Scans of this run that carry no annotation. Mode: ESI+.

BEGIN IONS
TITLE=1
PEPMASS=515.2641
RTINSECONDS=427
89.0619 18
95.1012 12
109.1045 9
117.0918 9
133.0863 28
174.0716 8
177.0745 8
177.1134 21
179.1289 9
199.1199 9
203.0622 7
215.1238 9
221.1369 11
239.1511 8
241.1530 9
261.1344 7
301.1812 9
308.1994 9
321.2030 8
413.2486 8
435.3681 38
489.1064 8
495.3716 8
497.3611 8
512.3757 9
513.3088 8
513.3615 11
515.2618 100
END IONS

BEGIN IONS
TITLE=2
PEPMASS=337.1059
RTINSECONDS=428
93.0691 26
109.1024 17
111.1148 16
117.0940 16
118.9416 17
185.1517 11
200.1019 14
225.1037 13
233.1977 18
257.2245 20
291.1026 21
319.1043 11
335.1823 26
337.1042 100
END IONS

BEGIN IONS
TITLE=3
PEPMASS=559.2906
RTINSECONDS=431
99.0826 4
110.1054 3
173.1403 2
190.1359 3
221.0774 3
258.0751 3
261.1845 3
263.1676 3
265.0966 2
299.2631 3
326.1657 6
347.2259 3
355.2314 3
391.2753 4
437.2047 3
439.3295 6
440.3434 3
456.3393 3
479.3366 4
479.3996 5
480.3426 3
481.3741 3
539.3594 3
542.3824 3
543.3675 3
557.3267 3
557.3682 5
559.2901 100
END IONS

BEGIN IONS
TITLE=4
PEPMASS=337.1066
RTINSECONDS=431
97.1043 10
151.0981 13
161.1294 7
191.1367 11
213.8350 8
225.1040 6
233.1889 7
265.1484 6
288.0970 10
317.2150 11
321.2927 5
326.2053 12
335.2192 16
335.2556 6
337.1044 100
END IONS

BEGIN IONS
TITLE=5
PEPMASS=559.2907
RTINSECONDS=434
89.0607 8
107.0869 5
112.1245 6
117.0917 6
133.0852 9
151.1148 6
207.0571 5
215.1235 5
224.1513 5
225.1153 6
261.1612 4
265.0993 8
299.1967 5
311.2020 4
345.2461 5
430.7564 6
431.8069 5
439.3366 12
479.3980 8
480.3939 8
487.3456 6
502.2470 5
523.3375 5
541.2975 5
541.3669 5
557.3500 8
557.3890 5
559.2876 100
END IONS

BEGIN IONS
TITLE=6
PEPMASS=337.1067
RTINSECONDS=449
93.9473 3
109.1004 12
150.0325 15
151.0784 11
225.1188 7
255.0541 4
262.8541 10
298.2474 13
304.3138 10
318.8910 6
319.1115 13
321.1675 15
335.2496 14
337.1039 100
END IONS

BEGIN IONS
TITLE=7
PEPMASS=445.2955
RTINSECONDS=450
89.0593 72
107.0732 77
117.0916 79
133.0820 74
159.1178 56
164.8867 51
173.1528 56
175.1008 79
205.0588 51
208.1330 67
210.1172 67
217.0819 51
233.0907 87
234.0769 67
265.1929 92
295.2551 85
313.2749 51
318.1686 56
329.1819 67
331.1576 67
377.2173 54
383.3220 69
411.3651 79
430.2768 56
437.2406 56
443.2906 64
443.3351 74
445.2951 100
END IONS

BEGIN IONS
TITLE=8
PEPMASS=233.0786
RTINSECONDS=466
215.0890 17
217.1383 11
233.0802 100
END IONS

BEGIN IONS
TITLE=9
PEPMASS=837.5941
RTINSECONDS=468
131.0728 3
133.0836 3
177.1169 3
183.0980 4
251.1255 4
272.2019 4
290.9225 3
359.2130 4
361.9433 3
365.1366 3
390.9596 3
503.3552 3
519.0328 3
549.2828 4
576.5100 3
633.3259 3
717.5167 4
718.5139 3
719.5193 3
736.5271 4
778.0512 3
803.4748 3
822.4223 3
828.2350 3
833.6367 5
834.6328 3
835.1613 3
837.5908 100
END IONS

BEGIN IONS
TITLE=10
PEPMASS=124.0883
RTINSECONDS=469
123.0531 24
123.0929 24
124.0279 21
124.0859 100
END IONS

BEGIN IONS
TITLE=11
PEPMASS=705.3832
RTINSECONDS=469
93.0672 5
163.0713 6
177.0506 4
184.0735 7
207.7859 5
243.1146 5
324.1650 5
324.9974 4
339.0800 4
358.0552 4
370.9706 4
371.2199 4
386.1235 5
419.2414 4
429.0888 5
496.3605 5
504.3654 4
519.2551 5
531.3962 5
535.3977 4
559.3304 4
559.4341 4
585.4332 12
585.5007 5
634.6396 4
635.1214 6
702.2630 4
705.3828 100
END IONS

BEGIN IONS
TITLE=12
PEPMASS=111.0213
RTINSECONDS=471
107.0013 100
END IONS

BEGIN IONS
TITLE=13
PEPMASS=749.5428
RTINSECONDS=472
159.1434 8
184.0776 6
203.0396 6
236.1325 7
279.1855 6
337.0937 6
349.1616 6
388.7578 7
406.9655 6
438.3125 6
453.2809 6
505.1531 7
516.4185 7
629.4597 20
630.4547 7
631.4779 7
632.5045 7
649.4634 6
669.4995 6
686.2542 7
697.4953 6
729.5382 7
731.3359 7
732.0308 6
745.6065 12
746.4442 6
747.5545 6
749.5416 100
END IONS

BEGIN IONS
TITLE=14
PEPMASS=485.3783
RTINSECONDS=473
81.0736 23
108.0482 23
129.0560 25
176.1350 26
184.0748 20
185.0731 19
227.1280 14
228.9082 5
233.1459 17
235.2640 5
252.2850 23
285.0119 8
293.8100 22
334.6683 17
343.2254 16
347.7710 34
379.3212 18
421.3276 15
478.5235 10
482.5091 18
483.3231 16
485.3805 100
END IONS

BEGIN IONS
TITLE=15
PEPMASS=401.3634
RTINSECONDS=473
95.0856 46
109.1024 72
109.1170 42
181.9330 33
224.1694 24
318.0876 42
327.1730 39
347.0992 34
364.3911 24
382.4073 100
382.4460 12
383.4084 39
383.7791 25
384.4114 30
387.1690 34
399.3042 49
END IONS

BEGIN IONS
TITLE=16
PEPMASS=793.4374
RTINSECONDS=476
161.0862 11
184.0759 23
208.0933 8
309.1302 8
365.1406 9
366.1345 8
371.2009 9
388.2946 7
409.2990 8
506.9137 9
525.3312 9
538.3835 8
585.4143 10
629.4781 12
659.8393 12
690.4886 10
692.4843 12
710.9184 8
713.5120 10
761.7125 10
772.5011 10
773.4756 8
776.7412 8
790.4323 9
790.5611 10
790.7123 12
791.6870 10
793.4354 100
END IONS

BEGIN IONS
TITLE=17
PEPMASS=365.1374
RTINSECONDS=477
81.0700 19
95.0836 17
133.0868 14
147.1074 23
170.9771 20
173.1286 23
184.0747 19
199.1563 23
243.0989 16
274.7937 5
283.0283 22
287.1642 16
287.3127 21
299.9001 26
348.3355 18
365.1364 100
END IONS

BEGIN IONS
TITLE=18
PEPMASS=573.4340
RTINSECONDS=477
147.1146 12
149.0558 12
171.0708 7
174.9897 7
239.9945 9
261.1098 15
261.1485 7
275.9966 8
291.1193 9
314.0160 10
319.2285 10
337.1354 10
365.1364 7
440.0440 8
495.1585 7
527.9951 7
538.5122 8
552.4468 10
554.3300 10
557.3067 7
564.4330 9
566.8248 9
568.6659 7
570.4720 7
570.6194 10
571.3903 7
571.4332 10
573.4330 100
END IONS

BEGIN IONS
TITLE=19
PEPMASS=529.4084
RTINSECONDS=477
133.0891 14
186.8845 10
187.1514 12
227.1219 12
240.1303 14
267.1263 10
318.3005 13
327.1044 10
385.2589 6
449.3332 15
483.2966 7
491.6771 9
493.1796 12
509.4226 8
511.3842 6
526.5911 9
527.3768 17
529.4047 100
END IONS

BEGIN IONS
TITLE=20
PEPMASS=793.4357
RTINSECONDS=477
156.9775 25
178.0987 20
184.0828 19
259.2051 18
267.9994 19
326.8559 16
333.1652 19
337.1056 22
348.2166 16
362.2690 19
365.1249 18
419.3349 16
449.3205 22
455.8959 17
479.2772 18
483.2703 17
521.3716 20
537.4914 17
539.4138 19
623.4014 17
673.4875 31
692.4890 17
713.5430 16
773.5632 26
790.4258 19
791.5505 16
791.5864 17
793.4321 100
END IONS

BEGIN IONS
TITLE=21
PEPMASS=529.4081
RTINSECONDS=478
165.1020 6
172.1276 6
181.1095 5
186.0118 6
195.0968 8
233.1126 7
261.1070 8
269.1387 6
283.0219 6
291.1605 6
368.7227 5
417.2216 4
433.3610 7
447.1919 7
449.3887 6
479.3476 6
486.5160 7
494.4105 6
501.4093 9
526.5964 4
527.1084 6
527.2913 3
527.3644 4
529.4074 100
END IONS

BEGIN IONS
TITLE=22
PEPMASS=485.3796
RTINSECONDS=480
81.0272 14
99.0430 15
115.1137 11
117.1072 18
130.9911 5
173.1559 14
175.0666 10
175.1167 12
175.1377 11
193.0884 10
199.1344 13
223.0562 14
224.1610 10
243.1803 15
249.1826 7
265.1324 11
268.2773 17
299.2564 12
325.2064 11
327.2674 7
357.9806 9
388.2679 10
443.2762 8
449.2669 14
455.3744 11
465.3342 8
471.1950 7
485.3818 100
END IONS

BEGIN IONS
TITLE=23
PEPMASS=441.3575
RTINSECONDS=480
95.0858 20
107.0716 17
107.0860 15
176.1512 18
205.1024 16
233.0765 17
260.1526 13
309.2008 7
322.2539 10
324.0403 10
349.0915 16
361.3154 10
423.1332 10
423.3216 11
424.4533 10
436.1687 7
438.5031 13
439.3437 13
439.5036 30
439.8322 20
441.3587 100
END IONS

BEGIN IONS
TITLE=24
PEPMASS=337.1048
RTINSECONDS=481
124.8804 10
176.1512 6
223.1306 4
250.9336 7
293.1693 9
334.0682 11
335.2122 11
335.2596 9
337.1063 100
END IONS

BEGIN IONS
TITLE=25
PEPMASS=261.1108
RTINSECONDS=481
99.0847 22
111.1171 21
127.0911 17
161.0891 25
176.9848 19
213.8265 5
227.1616 23
255.9076 14
261.1098 100
END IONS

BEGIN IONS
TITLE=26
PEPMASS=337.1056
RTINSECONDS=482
115.9658 17
263.1778 9
322.2364 13
322.7872 8
337.1080 100
END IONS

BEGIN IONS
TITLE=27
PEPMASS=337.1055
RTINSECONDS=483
113.1332 13
289.2989 10
291.1887 10
319.2941 8
335.1828 9
335.1967 7
335.2137 6
335.2247 9
337.1049 100
END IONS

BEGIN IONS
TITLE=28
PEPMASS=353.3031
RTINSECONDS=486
121.0643 10
125.0807 14
140.1086 11
185.0192 11
206.1188 16
229.1044 14
252.2853 13
271.8475 9
312.2968 12
313.2865 8
317.1794 11
320.1692 11
331.3016 9
332.3067 11
333.2094 8
337.1031 10
349.3144 9
350.3089 11
351.1928 12
351.2188 8
351.2973 9
353.3037 100
END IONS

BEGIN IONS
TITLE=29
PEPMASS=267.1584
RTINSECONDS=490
97.1054 21
112.1118 19
151.0388 15
165.0709 19
189.1370 17
231.1399 10
235.8903 21
252.1485 12
267.1605 100
END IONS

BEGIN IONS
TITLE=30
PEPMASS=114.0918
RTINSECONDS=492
106.5505 16
114.0929 100
END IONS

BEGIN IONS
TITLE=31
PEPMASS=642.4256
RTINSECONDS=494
101.0507 20
113.1307 19
115.0729 18
171.0137 30
177.0428 17
214.1348 23
260.1842 19
262.1151 26
294.1926 19
333.1873 25
343.2957 23
372.8064 22
384.6693 18
394.1598 27
396.4166 20
437.3791 21
441.3195 18
453.0392 17
479.3518 23
499.0085 26
501.3468 18
505.2739 17
631.4307 19
631.9738 19
639.3646 28
640.4274 18
640.4658 23
642.4233 100
END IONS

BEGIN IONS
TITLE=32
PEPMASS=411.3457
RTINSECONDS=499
109.0631 12
192.9831 7
272.1202 9
352.3920 6
361.4136 8
366.4093 14
367.1111 8
375.0134 10
378.4111 8
391.2320 9
396.4186 41
397.4129 8
409.1705 8
409.2712 8
409.4283 12
411.3434 100
END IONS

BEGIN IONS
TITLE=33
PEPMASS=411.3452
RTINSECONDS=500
184.8893 2
231.1891 2
252.9153 4
259.8859 3
260.0175 2
261.1169 2
281.2160 3
308.3363 2
331.0247 3
347.2000 1
351.8128 1
355.7646 2
357.1896 3
366.2797 2
366.4128 3
369.9784 2
377.2767 2
390.8146 4
393.3620 3
393.7689 2
396.4162 4
405.3445 3
411.3459 100
END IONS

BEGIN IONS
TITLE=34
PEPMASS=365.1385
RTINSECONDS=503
115.0772 26
173.1533 16
175.1296 22
184.8918 19
189.0006 13
222.9756 18
233.1826 16
365.1389 100
END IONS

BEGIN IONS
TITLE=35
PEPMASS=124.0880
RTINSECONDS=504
123.0902 21
123.9689 18
124.0340 13
124.0875 100
124.1220 12
END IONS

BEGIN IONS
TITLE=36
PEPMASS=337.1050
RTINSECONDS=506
97.1042 19
114.0894 17
121.0993 15
139.1085 14
151.1078 9
167.1452 6
303.3037 15
304.3103 11
321.3246 21
335.1788 7
335.2190 7
337.1041 100
END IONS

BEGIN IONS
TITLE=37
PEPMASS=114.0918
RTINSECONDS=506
102.5093 16
114.0923 100
END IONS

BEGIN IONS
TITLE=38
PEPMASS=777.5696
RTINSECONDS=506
117.0898 14
139.1109 13
161.1141 9
177.0932 12
184.0614 10
185.0787 10
284.2798 9
287.2051 10
291.2115 10
302.1949 10
319.0120 9
389.3040 10
405.2801 15
415.2431 15
417.0143 12
496.4275 9
519.3010 9
526.8571 9
535.0157 10
545.3930 10
605.3170 8
616.4458 9
634.4446 9
641.4008 10
731.4331 11
756.6043 10
774.6082 17
777.5673 100
END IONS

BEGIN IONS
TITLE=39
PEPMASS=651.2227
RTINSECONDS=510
95.0488 23
174.0770 19
184.0695 21
190.9053 20
234.1719 26
243.1240 20
249.2074 18
264.2739 22
280.2647 17
283.1459 21
286.8170 17
309.1618 19
328.2043 20
337.0757 46
337.1053 100
338.0863 19
338.1117 47
342.2450 20
397.2141 17
469.3243 22
554.8701 30
568.4482 35
573.4449 34
614.6077 19
634.6423 19
647.5026 22
648.6535 19
649.4348 19
END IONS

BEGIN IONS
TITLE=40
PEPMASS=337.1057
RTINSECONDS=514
109.0652 6
227.0265 7
230.1216 7
235.0356 7
298.3098 3
319.2615 4
335.1854 6
335.3908 4
337.1049 100
END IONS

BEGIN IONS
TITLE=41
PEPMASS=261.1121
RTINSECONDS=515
82.0123 4
218.1191 12
233.8974 14
243.1951 18
261.1115 100
END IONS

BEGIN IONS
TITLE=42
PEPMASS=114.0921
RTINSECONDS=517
86.0595 20
114.0919 100
END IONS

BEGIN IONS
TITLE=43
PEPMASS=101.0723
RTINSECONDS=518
100.1164 22
101.0732 100
END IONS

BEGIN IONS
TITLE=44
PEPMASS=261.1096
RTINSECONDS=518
107.0616 27
115.9681 15
215.8967 14
239.8941 10
243.2089 10
249.0450 5
261.1130 100
END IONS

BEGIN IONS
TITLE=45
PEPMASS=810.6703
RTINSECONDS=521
144.9417 8
145.1219 100
145.1767 10
146.1228 12
216.9855 9
217.1830 13
269.1386 10
271.1778 9
289.2365 71
290.2391 20
291.2113 9
335.1968 10
358.2324 9
361.2932 41
433.3561 14
434.3557 8
449.2449 8
505.4663 8
557.4341 11
577.4564 12
583.4065 10
638.9012 9
642.4347 10
728.4680 8
764.8703 11
787.0254 9
793.6340 24
794.6472 18
END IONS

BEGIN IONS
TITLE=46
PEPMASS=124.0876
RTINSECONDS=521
83.0545 6
124.0880 100
END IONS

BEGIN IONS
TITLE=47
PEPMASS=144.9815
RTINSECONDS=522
92.4991 5
121.9663 100
126.6486 5
END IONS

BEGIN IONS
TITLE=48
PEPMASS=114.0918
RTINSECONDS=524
113.0397 20
114.0477 11
114.0711 18
114.0917 100
END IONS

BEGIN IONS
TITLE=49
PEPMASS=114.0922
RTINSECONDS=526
113.0711 18
114.0914 100
114.1472 10
114.5497 10
END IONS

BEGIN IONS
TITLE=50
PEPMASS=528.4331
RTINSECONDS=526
87.0411 5
191.0203 3
195.0989 3
203.1099 3
208.9122 3
253.1517 4
259.1373 4
273.1680 7
274.2553 4
328.2212 4
440.2437 4
449.0579 5
468.3784 5
488.9861 7
493.7891 3
507.2484 3
509.4081 3
511.4507 6
523.3915 3
525.4573 4
525.5939 9
525.6259 6
526.3525 6
526.4027 7
526.4987 4
526.6141 3
526.8003 3
528.4297 100
END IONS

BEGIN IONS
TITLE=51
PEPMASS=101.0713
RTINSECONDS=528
101.0712 100
END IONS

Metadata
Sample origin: Homo sapiens
Mass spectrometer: maXis
Preparation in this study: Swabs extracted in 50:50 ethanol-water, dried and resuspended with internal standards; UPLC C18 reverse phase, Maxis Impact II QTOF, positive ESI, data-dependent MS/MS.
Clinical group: healthy
Time: Week 11
Material: skin swab, armpit
Method: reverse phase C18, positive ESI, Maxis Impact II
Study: Lululemon clothes study
Keywords: clothes, beauty
